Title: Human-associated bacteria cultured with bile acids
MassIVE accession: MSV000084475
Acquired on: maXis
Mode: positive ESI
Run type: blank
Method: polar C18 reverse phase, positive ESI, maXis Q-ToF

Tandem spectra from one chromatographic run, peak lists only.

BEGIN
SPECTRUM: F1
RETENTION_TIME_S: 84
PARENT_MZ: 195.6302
|idx|m/z|int|
|:-:|:-:|:-:|
|1|82.9331|53|
|2|83.9309|59|
|3|85.9456|105|
|4|93.0684|95|
|5|103.9562|50|
|6|107.0182|68|
|7|107.0508|347|
|8|108.0554|97|
|9|116.9506|49|
|10|121.1012|62|
|11|133.9509|79|
|12|134.0905|76|
|13|135.0445|999|
|14|136.0501|62|
|15|137.9608|55|
|16|151.0786|73|
|17|154.9389|53|
|18|155.9743|67|
|19|156.9639|53|
|20|157.0193|50|
|21|168.0666|80|
|22|168.9478|49|
|23|169.9222|82|
|24|179.0190|61|
|25|179.1272|64|
|26|186.9307|71|
|27|194.1126|177|
END

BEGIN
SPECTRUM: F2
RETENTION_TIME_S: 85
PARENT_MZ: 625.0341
|idx|m/z|int|
|:-:|:-:|:-:|
|1|393.9701|36|
|2|475.9929|31|
|3|477.9884|45|
|4|540.0053|132|
|5|558.0182|48|
|6|622.0291|999|
|7|623.0317|187|
END

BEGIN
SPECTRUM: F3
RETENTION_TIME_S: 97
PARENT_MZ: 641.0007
|idx|m/z|int|
|:-:|:-:|:-:|
|1|165.9462|319|
|2|323.0036|245|
|3|351.2185|233|
|4|376.2392|300|
|5|394.2974|208|
|6|400.8953|208|
|7|432.7505|153|
|8|434.8516|141|
|9|446.0580|196|
|10|446.7074|184|
|11|460.1158|233|
|12|465.9945|172|
|13|478.1539|147|
|14|482.2978|233|
|15|493.9056|257|
|16|500.8265|251|
|17|537.9873|270|
|18|545.9065|141|
|19|552.7453|165|
|20|568.2134|196|
|21|597.6990|172|
|22|601.9701|196|
|23|602.0189|999|
|24|622.3942|245|
|25|623.8248|202|
END

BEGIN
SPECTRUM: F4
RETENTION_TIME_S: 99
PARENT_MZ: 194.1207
|idx|m/z|int|
|:-:|:-:|:-:|
|1|82.9329|51|
|2|84.9355|46|
|3|90.9447|52|
|4|98.9748|68|
|5|107.0246|65|
|6|107.0489|417|
|7|108.0522|63|
|8|109.9575|51|
|9|113.9672|75|
|10|114.9495|48|
|11|118.9175|43|
|12|118.9415|86|
|13|119.9498|71|
|14|135.0441|999|
|15|140.9532|60|
|16|143.0013|51|
|17|143.9309|97|
|18|149.0027|51|
|19|150.9171|76|
|20|151.9578|55|
|21|160.9147|67|
|22|161.9052|62|
|23|164.9844|40|
|24|170.9288|54|
|25|178.0867|63|
|26|187.9496|82|
|27|188.9246|70|
|28|194.1209|106|
END

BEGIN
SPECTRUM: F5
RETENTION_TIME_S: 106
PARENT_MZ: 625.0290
|idx|m/z|int|
|:-:|:-:|:-:|
|1|393.9716|34|
|2|477.9893|50|
|3|540.0073|123|
|4|558.0178|53|
|5|622.0292|999|
|6|623.0319|188|
END

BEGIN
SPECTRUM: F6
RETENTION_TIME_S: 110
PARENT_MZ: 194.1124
|idx|m/z|int|
|:-:|:-:|:-:|
|1|83.0596|41|
|2|83.9392|60|
|3|84.9612|52|
|4|107.0491|461|
|5|108.0491|114|
|6|113.9421|49|
|7|116.9278|44|
|8|118.9205|77|
|9|118.9947|52|
|10|120.9467|34|
|11|135.0434|999|
|12|135.1222|80|
|13|136.0481|118|
|14|139.0316|40|
|15|141.9686|47|
|16|151.0214|54|
|17|152.8997|52|
|18|172.0353|43|
|19|176.0695|63|
|20|194.1157|55|
END

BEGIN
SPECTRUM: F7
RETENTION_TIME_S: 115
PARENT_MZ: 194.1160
|idx|m/z|int|
|:-:|:-:|:-:|
|1|79.0559|115|
|2|79.9500|48|
|3|96.9354|85|
|4|107.0071|61|
|5|107.0474|592|
|6|107.9279|111|
|7|118.0224|109|
|8|129.9466|76|
|9|134.8912|91|
|10|134.9227|89|
|11|135.0440|999|
|12|136.0484|255|
|13|137.0603|115|
|14|139.0332|104|
|15|141.9689|102|
|16|145.9137|65|
|17|147.0657|70|
|18|149.0128|185|
|19|156.9658|128|
|20|170.9703|70|
|21|189.0540|126|
END

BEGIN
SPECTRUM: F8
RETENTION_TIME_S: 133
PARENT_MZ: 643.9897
|idx|m/z|int|
|:-:|:-:|:-:|
|1|158.9490|264|
|2|202.9832|327|
|3|252.9304|273|
|4|255.1645|245|
|5|318.9916|645|
|6|394.3014|264|
|7|438.9441|363|
|8|457.9844|209|
|9|475.8425|282|
|10|480.8085|336|
|11|521.8776|554|
|12|523.9256|200|
|13|536.1378|309|
|14|539.9940|354|
|15|540.6960|227|
|16|543.4166|318|
|17|579.7187|336|
|18|600.8862|300|
|19|601.9493|218|
|20|602.0204|999|
|21|603.0156|245|
|22|603.1651|245|
|23|604.0197|218|
|24|640.4161|381|
|25|640.9954|273|
END

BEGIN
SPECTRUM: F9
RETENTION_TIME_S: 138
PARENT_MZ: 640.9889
|idx|m/z|int|
|:-:|:-:|:-:|
|1|318.9903|304|
|2|331.1319|452|
|3|343.9078|339|
|4|387.8395|382|
|5|412.9374|287|
|6|427.3023|556|
|7|433.7779|348|
|8|451.1123|348|
|9|477.9880|287|
|10|498.2552|374|
|11|501.2198|504|
|12|502.8029|400|
|13|503.9885|573|
|14|520.9191|391|
|15|533.2408|365|
|16|535.9081|200|
|17|546.9138|278|
|18|571.9799|321|
|19|576.8150|382|
|20|581.8663|252|
|21|582.0139|304|
|22|585.1133|252|
|23|601.9668|330|
|24|602.0081|999|
|25|603.0276|348|
|26|613.6086|304|
|27|622.0368|365|
|28|639.3932|261|
END

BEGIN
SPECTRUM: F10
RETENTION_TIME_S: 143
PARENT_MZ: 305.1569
|idx|m/z|int|
|:-:|:-:|:-:|
|1|84.9579|63|
|2|107.0467|66|
|3|114.9711|64|
|4|118.9915|66|
|5|136.1215|51|
|6|137.0599|64|
|7|159.9449|89|
|8|168.9779|67|
|9|170.9411|110|
|10|172.9709|58|
|11|177.1677|60|
|12|186.0077|55|
|13|190.0548|66|
|14|194.0003|83|
|15|195.0344|64|
|16|219.8828|75|
|17|225.0577|57|
|18|243.8846|58|
|19|250.9675|55|
|20|257.1115|80|
|21|263.0884|66|
|22|265.0429|75|
|23|267.2084|66|
|24|270.8847|63|
|25|287.9256|77|
|26|298.8813|52|
|27|299.9774|58|
|28|305.1573|999|
END

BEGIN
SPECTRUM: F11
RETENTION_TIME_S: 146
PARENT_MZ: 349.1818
|idx|m/z|int|
|:-:|:-:|:-:|
|1|98.9744|94|
|2|100.9710|97|
|3|121.1007|141|
|4|126.0189|92|
|5|152.0583|109|
|6|166.0074|82|
|7|197.1081|159|
|8|204.8867|77|
|9|205.0401|64|
|10|205.9407|124|
|11|211.0409|82|
|12|222.8749|196|
|13|230.8642|99|
|14|230.9885|107|
|15|239.9026|131|
|16|247.9331|77|
|17|249.9073|112|
|18|260.8583|92|
|19|272.8750|77|
|20|274.1891|92|
|21|279.9739|119|
|22|288.9827|126|
|23|290.9245|161|
|24|299.6747|72|
|25|308.9583|87|
|26|311.1946|121|
|27|327.1715|82|
|28|349.1780|999|
END

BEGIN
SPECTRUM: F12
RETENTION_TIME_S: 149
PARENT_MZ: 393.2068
|idx|m/z|int|
|:-:|:-:|:-:|
|1|84.9634|75|
|2|145.9824|53|
|3|208.0547|56|
|4|235.8605|88|
|5|236.9567|64|
|6|252.9852|64|
|7|257.0700|53|
|8|258.8931|65|
|9|267.8983|53|
|10|271.9071|61|
|11|272.8837|56|
|12|280.9823|81|
|13|295.0028|56|
|14|307.0014|110|
|15|309.9370|53|
|16|310.0368|59|
|17|311.8371|72|
|18|316.9950|75|
|19|327.0490|88|
|20|327.9912|77|
|21|329.0740|64|
|22|332.8386|61|
|23|339.0107|115|
|24|347.1905|57|
|25|353.0520|57|
|26|359.0348|64|
|27|385.0343|57|
|28|393.2073|999|
END
